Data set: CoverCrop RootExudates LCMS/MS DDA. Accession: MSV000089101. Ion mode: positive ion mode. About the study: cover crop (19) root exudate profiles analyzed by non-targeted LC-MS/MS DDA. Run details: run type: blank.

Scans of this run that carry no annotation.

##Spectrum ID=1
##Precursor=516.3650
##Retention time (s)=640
|| m/z || RA ||
|| 95.090 || 25 ||
|| 121.068 || 67 ||
|| 133.087 || 100 ||
|| 147.080 || 17 ||
|| 165.093 || 30 ||
|| 208.037 || 19 ||
|| 209.118 || 42 ||
|| 209.127 || 26 ||
|| 235.170 || 66 ||
|| 236.179 || 22 ||
|| 270.149 || 23 ||
|| 279.197 || 19 ||
|| 359.207 || 46 ||
|| 360.215 || 19 ||
|| 385.268 || 18 ||
|| 429.276 || 49 ||
|| 429.301 || 20 ||
|| 474.313 || 15 ||
END

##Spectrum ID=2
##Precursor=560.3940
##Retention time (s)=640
|| m/z || RA ||
|| 89.061 || 38 ||
|| 133.091 || 40 ||
|| 177.108 || 30 ||
|| 211.133 || 29 ||
|| 217.152 || 26 ||
|| 235.147 || 26 ||
|| 235.168 || 40 ||
|| 240.091 || 27 ||
|| 271.178 || 23 ||
|| 279.212 || 49 ||
|| 282.132 || 29 ||
|| 323.181 || 29 ||
|| 352.223 || 52 ||
|| 403.227 || 30 ||
|| 403.241 || 100 ||
|| 404.245 || 34 ||
|| 473.318 || 98 ||
|| 478.184 || 68 ||
END

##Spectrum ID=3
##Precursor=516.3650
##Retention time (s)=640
|| m/z || RA ||
|| 89.057 || 18 ||
|| 133.088 || 53 ||
|| 149.104 || 19 ||
|| 165.092 || 52 ||
|| 177.115 || 38 ||
|| 191.142 || 14 ||
|| 193.129 || 14 ||
|| 209.116 || 13 ||
|| 209.128 || 34 ||
|| 219.136 || 14 ||
|| 235.176 || 41 ||
|| 271.147 || 14 ||
|| 279.194 || 16 ||
|| 314.287 || 18 ||
|| 348.105 || 16 ||
|| 359.207 || 67 ||
|| 360.211 || 22 ||
|| 429.288 || 100 ||
END

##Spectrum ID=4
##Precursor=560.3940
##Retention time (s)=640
|| m/z || RA ||
|| 89.060 || 22 ||
|| 121.064 || 45 ||
|| 133.088 || 72 ||
|| 149.099 || 19 ||
|| 165.090 || 26 ||
|| 177.118 || 20 ||
|| 209.118 || 20 ||
|| 235.162 || 19 ||
|| 235.174 || 34 ||
|| 293.955 || 17 ||
|| 321.176 || 21 ||
|| 352.226 || 34 ||
|| 403.234 || 63 ||
|| 409.236 || 32 ||
|| 417.278 || 19 ||
|| 473.296 || 21 ||
|| 473.320 || 100 ||
|| 474.325 || 22 ||
END

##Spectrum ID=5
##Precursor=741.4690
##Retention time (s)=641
|| m/z || RA ||
|| 125.083 || 1 ||
|| 268.131 || 1 ||
|| 399.094 || 1 ||
|| 455.935 || 1 ||
|| 502.282 || 1 ||
|| 513.425 || 2 ||
|| 558.132 || 1 ||
|| 582.589 || 1 ||
|| 586.676 || 1 ||
|| 601.342 || 1 ||
|| 601.502 || 1 ||
|| 608.188 || 1 ||
|| 625.199 || 1 ||
|| 659.988 || 1 ||
|| 672.173 || 1 ||
|| 699.794 || 1 ||
|| 723.602 || 1 ||
|| 741.477 || 100 ||
END

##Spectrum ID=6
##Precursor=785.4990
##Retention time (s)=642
|| m/z || RA ||
|| 65.041 || 1 ||
|| 184.081 || 1 ||
|| 292.226 || 2 ||
|| 420.372 || 1 ||
|| 427.679 || 2 ||
|| 451.882 || 1 ||
|| 525.268 || 1 ||
|| 542.376 || 1 ||
|| 574.187 || 1 ||
|| 575.304 || 1 ||
|| 643.322 || 2 ||
|| 651.736 || 1 ||
|| 654.353 || 1 ||
|| 656.413 || 1 ||
|| 698.972 || 1 ||
|| 700.557 || 1 ||
|| 703.858 || 1 ||
|| 785.505 || 100 ||
END

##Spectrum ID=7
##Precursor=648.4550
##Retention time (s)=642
|| m/z || RA ||
|| 87.054 || 18 ||
|| 121.063 || 17 ||
|| 133.087 || 100 ||
|| 165.094 || 16 ||
|| 177.108 || 17 ||
|| 177.120 || 26 ||
|| 191.143 || 13 ||
|| 217.158 || 12 ||
|| 235.170 || 54 ||
|| 261.225 || 11 ||
|| 279.197 || 27 ||
|| 324.259 || 11 ||
|| 491.287 || 17 ||
|| 561.365 || 78 ||
|| 562.363 || 16 ||
|| 631.445 || 31 ||
|| 632.445 || 15 ||
|| 648.464 || 11 ||
END

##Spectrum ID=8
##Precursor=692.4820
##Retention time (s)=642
|| m/z || RA ||
|| 89.063 || 33 ||
|| 133.089 || 16 ||
|| 177.109 || 10 ||
|| 193.129 || 11 ||
|| 235.168 || 13 ||
|| 265.165 || 9 ||
|| 265.176 || 13 ||
|| 297.180 || 12 ||
|| 305.260 || 17 ||
|| 349.275 || 9 ||
|| 468.452 || 10 ||
|| 514.353 || 12 ||
|| 561.374 || 11 ||
|| 605.389 || 100 ||
|| 606.405 || 9 ||
|| 661.763 || 10 ||
|| 675.465 || 11 ||
|| 676.480 || 30 ||
END

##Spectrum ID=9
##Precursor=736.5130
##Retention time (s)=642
|| m/z || RA ||
|| 133.088 || 48 ||
|| 133.095 || 44 ||
|| 175.102 || 31 ||
|| 221.135 || 37 ||
|| 261.189 || 45 ||
|| 279.199 || 46 ||
|| 280.200 || 35 ||
|| 305.242 || 46 ||
|| 309.193 || 33 ||
|| 425.743 || 33 ||
|| 517.350 || 57 ||
|| 649.425 || 100 ||
|| 650.413 || 54 ||
|| 650.436 || 59 ||
|| 651.424 || 35 ||
|| 678.232 || 27 ||
|| 719.502 || 91 ||
|| 721.521 || 24 ||
END

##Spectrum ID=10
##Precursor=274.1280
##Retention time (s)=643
|| m/z || RA ||
|| 102.095 || 27 ||
|| 132.082 || 66 ||
|| 137.971 || 53 ||
|| 146.940 || 29 ||
|| 159.045 || 30 ||
|| 186.063 || 24 ||
|| 218.114 || 25 ||
|| 229.058 || 29 ||
|| 231.106 || 27 ||
|| 245.139 || 85 ||
|| 246.123 || 27 ||
|| 257.262 || 27 ||
|| 258.134 || 54 ||
|| 259.102 || 25 ||
|| 259.112 || 43 ||
|| 259.143 || 97 ||
|| 260.132 || 29 ||
|| 274.125 || 100 ||
END

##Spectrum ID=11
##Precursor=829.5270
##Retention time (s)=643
|| m/z || RA ||
|| 199.034 || 4 ||
|| 332.956 || 6 ||
|| 353.223 || 6 ||
|| 434.191 || 5 ||
|| 437.440 || 5 ||
|| 571.808 || 6 ||
|| 598.689 || 5 ||
|| 643.218 || 5 ||
|| 645.254 || 5 ||
|| 662.742 || 5 ||
|| 662.982 || 5 ||
|| 668.674 || 5 ||
|| 671.392 || 7 ||
|| 678.829 || 8 ||
|| 729.084 || 5 ||
|| 747.900 || 7 ||
|| 772.414 || 6 ||
|| 829.525 || 100 ||
END

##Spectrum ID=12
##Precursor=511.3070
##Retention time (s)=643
|| m/z || RA ||
|| 89.022 || 29 ||
|| 89.065 || 72 ||
|| 133.087 || 100 ||
|| 149.131 || 29 ||
|| 219.105 || 34 ||
|| 240.279 || 32 ||
|| 265.152 || 35 ||
|| 282.196 || 44 ||
|| 300.049 || 29 ||
|| 312.232 || 33 ||
|| 319.206 || 33 ||
|| 324.195 || 35 ||
|| 338.908 || 33 ||
|| 381.175 || 30 ||
|| 385.185 || 66 ||
|| 413.324 || 49 ||
|| 429.181 || 32 ||
|| 493.267 || 30 ||
END
